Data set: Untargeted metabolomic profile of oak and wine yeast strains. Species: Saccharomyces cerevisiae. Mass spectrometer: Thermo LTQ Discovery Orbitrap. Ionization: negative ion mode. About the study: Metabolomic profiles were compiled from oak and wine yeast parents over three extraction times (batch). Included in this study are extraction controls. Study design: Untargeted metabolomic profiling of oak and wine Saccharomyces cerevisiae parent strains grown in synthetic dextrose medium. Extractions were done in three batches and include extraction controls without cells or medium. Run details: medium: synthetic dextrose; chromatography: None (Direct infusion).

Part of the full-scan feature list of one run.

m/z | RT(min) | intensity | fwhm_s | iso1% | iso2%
655.561 | 0.05 | 4.6e5 | 4 | - | -
72.850 | 0.05 | 6.0e4 | 3 | - | -
655.451 | 0.06 | 3.1e5 | 4 | - | -
163.858 | 0.06 | 9.0e4 | 10 | - | -
72.820 | 0.06 | 4.0e4 | 4 | - | -
72.797 | 0.06 | 2.1e4 | 4 | - | -
655.525 | 0.07 | 3.2e5 | 5 | - | -
306.076 | 0.09 | 1.2e5 | 12 | - | -
163.839 | 0.09 | 9.5e4 | 3 | - | -
655.851 | 0.09 | 8.7e4 | 3 | - | -
163.931 | 0.09 | 8.1e4 | 7 | - | -
654.920 | 0.09 | 7.2e4 | 3 | - | -
72.813 | 0.09 | 5.5e4 | 5 | - | -
216.919 | 0.09 | 5.4e4 | 3 | - | -
83.014 | 0.09 | 3.0e4 | 3 | - | -
145.062 | 0.10 | 4.2e5 | 15 | - | -
655.755 | 0.10 | 3.5e5 | 5 | - | -
314.864 | 0.10 | 1.7e5 | 4 | - | -
338.989 | 0.10 | 8.6e4 | 4 | - | -
677.497 | 0.10 | 6.6e4 | 4 | - | -
216.897 | 0.10 | 6.0e4 | 4 | - | -
297.153 | 0.10 | 5.5e4 | 11 | - | -
195.692 | 0.10 | 4.8e4 | 3 | - | -
163.850 | 0.10 | 4.7e4 | 5 | - | -
396.961 | 0.10 | 4.3e4 | 4 | - | -
163.779 | 0.10 | 3.3e4 | 4 | - | -
217.012 | 0.10 | 3.0e4 | 2 | - | -
655.615 | 0.10 | 3.9e5 | 5 | - | -
655.730 | 0.10 | 3.6e5 | 7 | - | -
131.083 | 0.10 | 1.4e5 | 17 | - | -
102.056 | 0.10 | 1.2e5 | 12 | - | -
326.562 | 0.11 | 1.9e5 | 8 | - | -
98.965 | 0.11 | 8.7e4 | 10 | - | -
332.847 | 0.11 | 4.6e4 | 6 | - | -
292.895 | 0.11 | 4.0e4 | 5 | - | -
96.960 | 0.12 | 1.2e7 | 3 | - | -
656.146 | 0.12 | 2.8e5 | 2 | - | -
171.139 | 0.12 | 1.4e5 | 8 | - | -
253.217 | 0.12 | 8.6e4 | 9 | - | -
164.045 | 0.12 | 6.8e4 | 6 | - | -
218.905 | 0.12 | 3.9e4 | 9 | - | -
357.027 | 0.12 | 3.1e4 | 6 | - | -
228.205 | 0.13 | 1.9e5 | 9 | - | -
163.865 | 0.13 | 8.3e4 | 17 | - | -
72.819 | 0.13 | 7.3e4 | 7 | - | -
485.954 | 0.13 | 5.0e4 | 5 | - | -
205.160 | 0.13 | 3.9e4 | 5 | - | -
180.060 | 0.13 | 3.8e4 | 5 | - | -
163.922 | 0.14 | 7.9e4 | 8 | - | -
265.148 | 0.14 | 6.2e4 | 11 | - | -
81.953 | 0.14 | 4.8e4 | 6 | - | -
299.005 | 0.14 | 2.9e4 | 5 | - | -
81.639 | 0.14 | 2.4e4 | 5 | - | -
91.040 | 0.14 | 1.6e5 | 9 | - | -
97.960 | 0.14 | 9.9e4 | 8 | - | -
88.041 | 0.14 | 3.4e4 | 4 | - | -
72.923 | 0.14 | 2.5e4 | 5 | - | -
194.928 | 0.15 | 2.9e6 | 7 | - | -
227.202 | 0.15 | 1.5e6 | 9 | - | -
98.956 | 0.15 | 5.4e5 | 9 | - | -
89.025 | 0.15 | 5.1e5 | 12 | - | -
368.807 | 0.15 | 4.6e5 | 8 | - | -
216.909 | 0.15 | 3.9e5 | 9 | - | -
330.851 | 0.15 | 3.3e5 | 6 | - | -
71.014 | 0.15 | 2.2e5 | 17 | - | -
59.014 | 0.15 | 1.8e5 | 14 | - | -
119.035 | 0.15 | 1.4e5 | 13 | - | -
352.833 | 0.15 | 1.3e5 | 7 | - | -
504.729 | 0.15 | 1.2e5 | 6 | - | -
281.248 | 0.15 | 1.2e5 | 7 | - | -
466.773 | 0.15 | 1.0e5 | 6 | - | -
256.236 | 0.15 | 1.0e5 | 11 | - | -
325.184 | 0.15 | 1.0e5 | 9 | - | -
163.916 | 0.15 | 9.7e4 | 4 | - | -
271.228 | 0.15 | 9.3e4 | 10 | - | -
199.170 | 0.15 | 8.1e4 | 9 | - | -
163.935 | 0.15 | 7.3e4 | 5 | - | -
299.259 | 0.15 | 4.2e4 | 7 | - | -
132.030 | 0.15 | 4.1e4 | 5 | - | -
339.199 | 0.15 | 3.1e4 | 2 | - | -
81.643 | 0.15 | 2.9e4 | 4 | - | -
96.960 | 0.16 | 1.2e7 | 4 | - | -
79.958 | 0.16 | 1.2e6 | 6 | - | -
196.923 | 0.16 | 2.5e5 | 6 | - | -
655.919 | 0.16 | 2.5e5 | 8 | - | -
234.878 | 0.16 | 1.6e5 | 9 | - | -
655.978 | 0.16 | 1.6e5 | 4 | - | -
370.804 | 0.16 | 9.5e4 | 6 | - | -
326.539 | 0.16 | 5.5e4 | 3 | - | -
233.883 | 0.16 | 5.5e4 | 5 | - | -
215.033 | 0.16 | 4.4e4 | 8 | - | -
83.014 | 0.16 | 2.7e4 | 2 | - | -
72.904 | 0.16 | 2.6e4 | 4 | - | -
232.883 | 0.17 | 2.6e6 | 9 | - | -
655.550 | 0.17 | 3.5e5 | 9 | - | -
311.168 | 0.17 | 1.3e5 | 10 | - | -
163.881 | 0.17 | 8.1e4 | 7 | - | -
72.814 | 0.17 | 6.4e4 | 7 | - | -
195.927 | 0.17 | 4.4e4 | 6 | - | -
72.806 | 0.17 | 3.6e4 | 10 | - | -
655.310 | 0.18 | 3.0e5 | 3 | - | -
655.239 | 0.18 | 1.8e5 | 3 | - | -
143.035 | 0.18 | 1.3e5 | 16 | - | -
234.883 | 0.18 | 1.0e5 | 10 | - | -
87.009 | 0.18 | 9.1e4 | 17 | - | -
506.726 | 0.18 | 4.5e4 | 5 | - | -
654.973 | 0.18 | 3.9e4 | 3 | - | -
72.811 | 0.18 | 3.3e4 | 12 | - | -
164.005 | 0.18 | 3.1e4 | 4 | - | -
655.293 | 0.18 | 1.6e5 | 4 | - | -
206.937 | 0.18 | 1.2e5 | 8 | - | -
163.928 | 0.18 | 8.5e4 | 7 | - | -
72.846 | 0.18 | 5.5e4 | 7 | - | -
310.011 | 0.18 | 5.3e4 | 11 | - | -
488.755 | 0.18 | 5.2e4 | 8 | - | -
130.088 | 0.18 | 4.5e4 | 10 | - | -
72.890 | 0.18 | 4.1e4 | 7 | - | -
452.899 | 0.18 | 3.9e4 | 5 | - | -
72.901 | 0.18 | 3.8e4 | 4 | - | -
495.042 | 0.19 | 1.9e5 | 11 | - | -
163.985 | 0.19 | 8.6e4 | 11 | - | -
655.360 | 0.20 | 3.7e5 | 3 | - | -
163.888 | 0.20 | 9.3e4 | 12 | - | -
72.827 | 0.20 | 7.4e4 | 4 | - | -
72.819 | 0.20 | 6.8e4 | 4 | - | -
72.834 | 0.20 | 6.2e4 | 10 | - | -
72.829 | 0.20 | 6.1e4 | 11 | - | -
116.072 | 0.20 | 5.9e4 | 7 | - | -
280.985 | 0.20 | 4.9e4 | 13 | - | -
405.011 | 0.20 | 2.4e4 | 4 | - | -
655.564 | 0.21 | 2.5e5 | 3 | - | -
450.902 | 0.21 | 1.7e5 | 8 | - | -
78.959 | 0.21 | 1.4e5 | 13 | - | -
326.582 | 0.21 | 1.4e5 | 3 | - | -
272.056 | 0.21 | 9.9e4 | 5 | - | -
163.901 | 0.21 | 7.6e4 | 2 | - | -
404.043 | 0.21 | 4.1e4 | 3 | - | -
194.937 | 0.22 | 5.8e5 | 7 | - | -
232.893 | 0.22 | 3.0e5 | 9 | - | -
314.979 | 0.22 | 2.3e5 | 12 | - | -
134.916 | 0.22 | 1.9e5 | 13 | - | -
655.101 | 0.22 | 1.7e5 | 3 | - | -
270.839 | 0.22 | 1.3e5 | 8 | - | -
254.958 | 0.22 | 9.5e4 | 10 | - | -
163.829 | 0.22 | 6.1e4 | 9 | - | -
434.928 | 0.22 | 4.6e4 | 7 | - | -
216.919 | 0.22 | 4.1e4 | 7 | - | -
75.009 | 0.22 | 3.6e4 | 6 | - | -
96.961 | 0.22 | 7.1e6 | 3 | - | -
277.023 | 0.22 | 5.9e5 | 6 | 6 | -
179.056 | 0.22 | 5.6e5 | 15 | - | -
655.841 | 0.22 | 4.1e5 | 5 | - | -
146.046 | 0.22 | 3.7e5 | 13 | - | -
655.782 | 0.22 | 2.9e5 | 3 | - | -
655.874 | 0.22 | 2.5e5 | 4 | - | -
224.948 | 0.22 | 1.3e5 | 10 | - | -
406.763 | 0.22 | 7.1e4 | 7 | - | -
259.022 | 0.22 | 6.6e4 | 11 | - | -
397.075 | 0.22 | 6.5e4 | 12 | - | -
656.342 | 0.22 | 5.3e4 | 4 | - | -
196.457 | 0.22 | 4.5e4 | 20 | - | -
281.969 | 0.22 | 4.0e4 | 8 | - | -
488.857 | 0.22 | 3.6e4 | 4 | - | -
655.938 | 0.23 | 5.7e5 | 2 | - | -
656.103 | 0.23 | 2.6e5 | 4 | - | -
656.022 | 0.23 | 2.2e5 | 3 | - | -
156.991 | 0.23 | 1.0e5 | 11 | - | -
163.999 | 0.23 | 9.1e4 | 4 | - | -
163.967 | 0.23 | 8.6e4 | 7 | - | -
194.947 | 0.23 | 8.1e4 | 10 | - | -
72.884 | 0.23 | 6.1e4 | 5 | - | -
72.894 | 0.23 | 5.5e4 | 3 | - | -
338.988 | 0.23 | 4.4e4 | 5 | - | -
118.942 | 0.23 | 2.6e4 | 4 | - | -
277.033 | 0.24 | 4.2e5 | 7 | 10 | -
174.089 | 0.24 | 1.6e5 | 14 | - | -
59.050 | 0.24 | 6.6e4 | 4 | - | -
326.610 | 0.24 | 5.0e4 | 5 | - | -
115.077 | 0.24 | 4.2e4 | 9 | - | -
326.109 | 0.24 | 4.1e4 | 4 | - | -
655.539 | 0.25 | 3.9e5 | 3 | - | -
655.298 | 0.25 | 1.9e5 | 6 | - | -
132.030 | 0.25 | 8.6e4 | 6 | - | -
232.902 | 0.25 | 6.4e4 | 11 | - | -
293.179 | 0.25 | 6.1e4 | 11 | - | -
337.205 | 0.25 | 3.4e4 | 4 | - | -
163.902 | 0.26 | 7.3e4 | 4 | - | -
254.967 | 0.26 | 3.9e4 | 5 | - | -
206.947 | 0.26 | 3.9e4 | 4 | - | -
308.795 | 0.26 | 3.6e4 | 8 | - | -
656.259 | 0.26 | 2.7e5 | 1 | - | -
164.028 | 0.26 | 1.1e5 | 4 | - | -
656.535 | 0.26 | 1.1e5 | 2 | - | -
164.037 | 0.26 | 7.1e4 | 2 | - | -
72.907 | 0.26 | 5.9e4 | 3 | - | -
164.050 | 0.26 | 5.9e4 | 3 | - | -
164.045 | 0.26 | 5.0e4 | 5 | - | -
72.902 | 0.26 | 4.9e4 | 4 | - | -
164.081 | 0.26 | 3.5e4 | 4 | - | -
655.993 | 0.27 | 3.4e5 | 4 | - | -
359.119 | 0.27 | 3.1e5 | 8 | 11 | -
163.982 | 0.27 | 1.2e5 | 4 | - | -
325.125 | 0.27 | 1.0e5 | 6 | - | -
217.012 | 0.27 | 1.0e5 | 6 | - | -
168.991 | 0.27 | 9.3e4 | 9 | - | -
158.970 | 0.27 | 8.4e4 | 11 | - | -
164.015 | 0.27 | 8.2e4 | 10 | - | -
163.973 | 0.27 | 7.6e4 | 4 | - | -
163.995 | 0.27 | 7.4e4 | 6 | - | -
314.988 | 0.27 | 7.2e4 | 6 | - | -
72.880 | 0.27 | 6.4e4 | 11 | - | -
72.896 | 0.27 | 5.3e4 | 2 | - | -
354.151 | 0.27 | 5.2e4 | 4 | - | -
270.848 | 0.27 | 4.0e4 | 9 | - | -
352.842 | 0.27 | 3.6e4 | 3 | - | -
344.032 | 0.27 | 3.0e4 | 3 | - | -
116.072 | 0.27 | 2.8e4 | 5 | - | -
395.247 | 0.27 | 2.5e4 | 4 | - | -
655.829 | 0.28 | 5.8e5 | 4 | - | -
655.797 | 0.28 | 3.5e5 | 5 | - | -
655.859 | 0.28 | 3.3e5 | 3 | - | -
655.952 | 0.28 | 2.0e5 | 4 | 103 | -
656.191 | 0.28 | 1.7e5 | 3 | - | -
163.970 | 0.28 | 8.9e4 | 5 | - | -
72.864 | 0.28 | 8.2e4 | 5 | - | -
72.868 | 0.28 | 6.7e4 | 18 | - | -
326.546 | 0.28 | 4.6e4 | 3 | - | -
655.718 | 0.29 | 5.2e5 | 6 | - | -
326.562 | 0.30 | 2.0e5 | 4 | - | -
72.887 | 0.30 | 7.3e4 | 4 | - | -
72.886 | 0.30 | 6.2e4 | 6 | - | -
173.093 | 0.30 | 4.3e4 | 3 | - | -
699.785 | 0.30 | 4.0e4 | 4 | - | -
367.105 | 0.30 | 3.0e5 | 9 | 11 | -
163.930 | 0.30 | 9.7e4 | 8 | - | -
163.922 | 0.30 | 8.6e4 | 6 | - | -
163.856 | 0.30 | 7.2e4 | 3 | - | -
366.109 | 0.30 | 7.1e4 | 7 | - | -
679.521 | 0.30 | 5.1e4 | 3 | - | -
244.893 | 0.30 | 5.0e4 | 11 | - | -
485.962 | 0.30 | 4.3e4 | 4 | - | -
72.811 | 0.30 | 2.7e4 | 3 | - | -
655.630 | 0.31 | 5.4e5 | 6 | - | -
655.689 | 0.31 | 3.4e5 | 5 | - | -
163.903 | 0.31 | 1.2e5 | 4 | - | -
184.002 | 0.31 | 8.4e4 | 3 | - | -
72.855 | 0.31 | 6.6e4 | 3 | - | -
94.981 | 0.31 | 3.5e4 | 6 | - | -
655.777 | 0.32 | 3.9e5 | 2 | - | -
163.991 | 0.32 | 7.2e4 | 5 | - | -
655.259 | 0.32 | 6.8e4 | 3 | - | -
272.828 | 0.32 | 6.7e4 | 7 | - | -
131.035 | 0.32 | 6.5e4 | 18 | - | -
190.882 | 0.32 | 6.3e4 | 9 | - | -
234.872 | 0.32 | 4.1e4 | 8 | - | -
656.356 | 0.32 | 4.0e4 | 3 | - | -
376.944 | 0.32 | 2.9e4 | 4 | - | -
655.425 | 0.33 | 3.1e5 | 4 | - | -
655.506 | 0.33 | 2.4e5 | 7 | 99 | -
157.064 | 0.33 | 1.7e5 | 13 | - | -
352.935 | 0.33 | 6.8e4 | 9 | - | -
655.175 | 0.33 | 6.4e4 | 5 | - | -
72.823 | 0.33 | 6.2e4 | 3 | - | -
163.911 | 0.33 | 6.1e4 | 7 | - | -
163.818 | 0.33 | 4.9e4 | 3 | - | -
261.002 | 0.33 | 4.4e4 | 8 | - | -
163.885 | 0.33 | 3.9e4 | 4 | - | -
72.817 | 0.33 | 3.4e4 | 3 | - | -
72.815 | 0.33 | 3.1e4 | 3 | - | -
72.808 | 0.33 | 2.2e4 | 6 | - | -
72.802 | 0.33 | 2.0e4 | 5 | - | -
196.962 | 0.34 | 6.0e4 | 6 | - | -
134.926 | 0.34 | 3.0e4 | 4 | - | -
326.576 | 0.34 | 2.1e5 | 6 | - | -
163.934 | 0.34 | 1.1e5 | 5 | - | -
72.854 | 0.34 | 8.4e4 | 2 | - | -
163.869 | 0.34 | 5.5e4 | 4 | - | -
307.084 | 0.34 | 4.2e4 | 3 | - | -
72.887 | 0.34 | 4.0e4 | 12 | - | -
72.810 | 0.34 | 3.6e4 | 5 | - | -
655.551 | 0.35 | 4.8e5 | 4 | - | -
72.847 | 0.35 | 7.2e4 | 7 | - | -
72.833 | 0.35 | 4.6e4 | 4 | - | -
236.057 | 0.35 | 4.1e4 | 10 | - | -
656.085 | 0.36 | 3.5e5 | 4 | - | -
220.887 | 0.36 | 1.3e5 | 9 | - | -
336.817 | 0.36 | 8.2e4 | 8 | - | -
116.960 | 0.36 | 6.8e4 | 10 | - | -
170.970 | 0.36 | 3.4e4 | 3 | - | -
236.861 | 0.37 | 2.6e5 | 9 | - | -
656.317 | 0.37 | 1.8e5 | 4 | - | -
57.035 | 0.37 | 1.6e5 | 18 | - | -
159.007 | 0.37 | 1.4e5 | 14 | - | -
198.905 | 0.37 | 1.3e5 | 10 | - | -
164.020 | 0.37 | 1.0e5 | 4 | - | -
160.949 | 0.37 | 8.3e4 | 8 | - | -
72.897 | 0.37 | 6.9e4 | 3 | - | -
272.837 | 0.37 | 5.9e4 | 7 | - | -
72.901 | 0.37 | 5.2e4 | 3 | - | -
238.859 | 0.37 | 4.9e4 | 8 | - | -
395.247 | 0.37 | 3.6e4 | 4 | - | -
94.981 | 0.37 | 3.1e4 | 13 | - | -
163.892 | 0.38 | 1.3e5 | 3 | - | -
163.880 | 0.38 | 7.9e4 | 3 | - | -
163.874 | 0.38 | 6.7e4 | 10 | - | -
180.988 | 0.38 | 3.1e4 | 4 | - | -
655.692 | 0.39 | 3.9e5 | 5 | - | -
655.973 | 0.39 | 2.2e5 | 13 | - | -
164.001 | 0.39 | 7.0e4 | 7 | - | -
154.916 | 0.39 | 5.3e4 | 10 | - | -
72.902 | 0.39 | 4.5e4 | 4 | - | -
72.904 | 0.39 | 3.8e4 | 3 | - | -
656.043 | 0.39 | 4.0e5 | 3 | - | -
59.050 | 0.39 | 2.4e5 | 9 | - | -
163.973 | 0.39 | 7.3e4 | 4 | - | -
72.889 | 0.39 | 6.5e4 | 11 | - | -
163.988 | 0.39 | 6.0e4 | 5 | - | -
72.898 | 0.39 | 5.1e4 | 4 | - | -
234.882 | 0.39 | 3.5e4 | 6 | - | -
115.017 | 0.40 | 1.2e5 | 11 | - | -
72.914 | 0.40 | 6.8e4 | 2 | - | -
164.024 | 0.40 | 6.0e4 | 5 | - | -
326.607 | 0.40 | 5.4e4 | 4 | - | -
72.906 | 0.40 | 4.5e4 | 3 | - | -
72.918 | 0.40 | 3.0e4 | 3 | - | -
137.028 | 0.40 | 2.8e4 | 3 | - | -
655.936 | 0.41 | 2.9e5 | 6 | - | -
656.129 | 0.41 | 1.3e5 | 4 | - | -
656.269 | 0.41 | 9.4e4 | 2 | - | -
656.382 | 0.41 | 5.1e4 | 3 | - | -
655.848 | 0.42 | 3.1e5 | 3 | - | -
163.976 | 0.42 | 6.1e4 | 10 | - | -
81.645 | 0.42 | 2.7e4 | 3 | - | -
326.571 | 0.43 | 2.1e5 | 4 | - | -
163.939 | 0.43 | 1.0e5 | 2 | - | -
655.655 | 0.43 | 3.7e5 | 5 | - | -
163.915 | 0.43 | 1.2e5 | 8 | - | -
72.849 | 0.43 | 6.9e4 | 7 | - | -
655.451 | 0.44 | 4.3e5 | 4 | - | -
163.867 | 0.44 | 9.8e4 | 3 | - | -
163.979 | 0.44 | 8.1e4 | 10 | - | -
72.825 | 0.44 | 8.1e4 | 2 | - | -
163.853 | 0.44 | 6.1e4 | 6 | - | -
72.819 | 0.44 | 5.1e4 | 3 | - | -
654.984 | 0.44 | 4.1e4 | 4 | - | -
326.594 | 0.45 | 2.0e5 | 4 | - | -
163.911 | 0.45 | 1.0e5 | 6 | - | -
163.861 | 0.45 | 9.0e4 | 4 | - | -
138.942 | 0.45 | 3.3e4 | 7 | - | -
104.044 | 0.45 | 2.7e4 | 4 | - | -
655.511 | 0.46 | 2.9e5 | 2 | - | -
655.413 | 0.46 | 1.6e5 | 3 | - | -
655.353 | 0.46 | 1.4e5 | 7 | - | -
163.856 | 0.46 | 5.5e4 | 4 | - | -
326.616 | 0.46 | 5.2e4 | 5 | - | -
195.702 | 0.46 | 3.3e4 | 4 | - | -
163.877 | 0.47 | 1.1e5 | 4 | - | -
655.157 | 0.47 | 8.1e4 | 2 | - | -
655.243 | 0.47 | 7.9e4 | 3 | - | -
72.811 | 0.47 | 4.3e4 | 5 | - | -
163.847 | 0.47 | 4.1e4 | 7 | - | -
72.806 | 0.47 | 2.3e4 | 3 | - | -
163.883 | 0.47 | 7.7e4 | 4 | - | -
72.863 | 0.47 | 7.4e4 | 21 | - | -
163.842 | 0.47 | 4.9e4 | 13 | - | -
198.987 | 0.47 | 3.0e4 | 5 | - | -
656.087 | 0.48 | 1.2e5 | 3 | - | -
163.922 | 0.48 | 7.6e4 | 8 | - | -
164.012 | 0.48 | 5.4e4 | 7 | - | -
419.463 | 0.48 | 3.7e4 | 3 | - | -
139.017 | 0.48 | 3.0e4 | 4 | - | -
163.831 | 0.49 | 4.2e4 | 4 | - | -
180.988 | 0.49 | 3.2e4 | 9 | - | -
656.054 | 0.50 | 1.6e5 | 2 | - | -
163.961 | 0.50 | 1.1e5 | 14 | - | -
72.854 | 0.50 | 7.3e4 | 9 | - | -
485.956 | 0.50 | 4.9e4 | 3 | - | -
357.028 | 0.50 | 2.8e4 | 2 | - | -
655.426 | 0.51 | 2.2e5 | 5 | - | -
655.276 | 0.51 | 1.3e5 | 5 | - | -
655.945 | 0.51 | 3.4e5 | 4 | - | -
656.188 | 0.51 | 2.3e5 | 4 | - | -
326.558 | 0.51 | 1.1e5 | 4 | - | -
163.998 | 0.51 | 7.7e4 | 5 | - | -
72.892 | 0.51 | 5.1e4 | 9 | - | -
655.566 | 0.52 | 4.2e5 | 4 | - | -
163.896 | 0.52 | 1.2e5 | 7 | - | -
72.843 | 0.52 | 8.2e4 | 5 | - | -
163.881 | 0.53 | 5.6e4 | 4 | - | -
97.030 | 0.53 | 4.4e4 | 13 | - | -
163.857 | 0.53 | 4.4e4 | 2 | - | -
655.874 | 0.54 | 3.1e5 | 3 | - | -
326.568 | 0.54 | 2.0e5 | 6 | - | -
72.867 | 0.54 | 9.6e4 | 5 | - | -
195.692 | 0.54 | 6.1e4 | 8 | - | -
655.829 | 0.55 | 4.8e5 | 5 | - | -
163.968 | 0.55 | 8.4e4 | 3 | - | -
115.077 | 0.55 | 3.9e4 | 15 | - | -
655.626 | 0.55 | 3.7e5 | 6 | - | -
655.779 | 0.55 | 2.9e5 | 4 | - | -
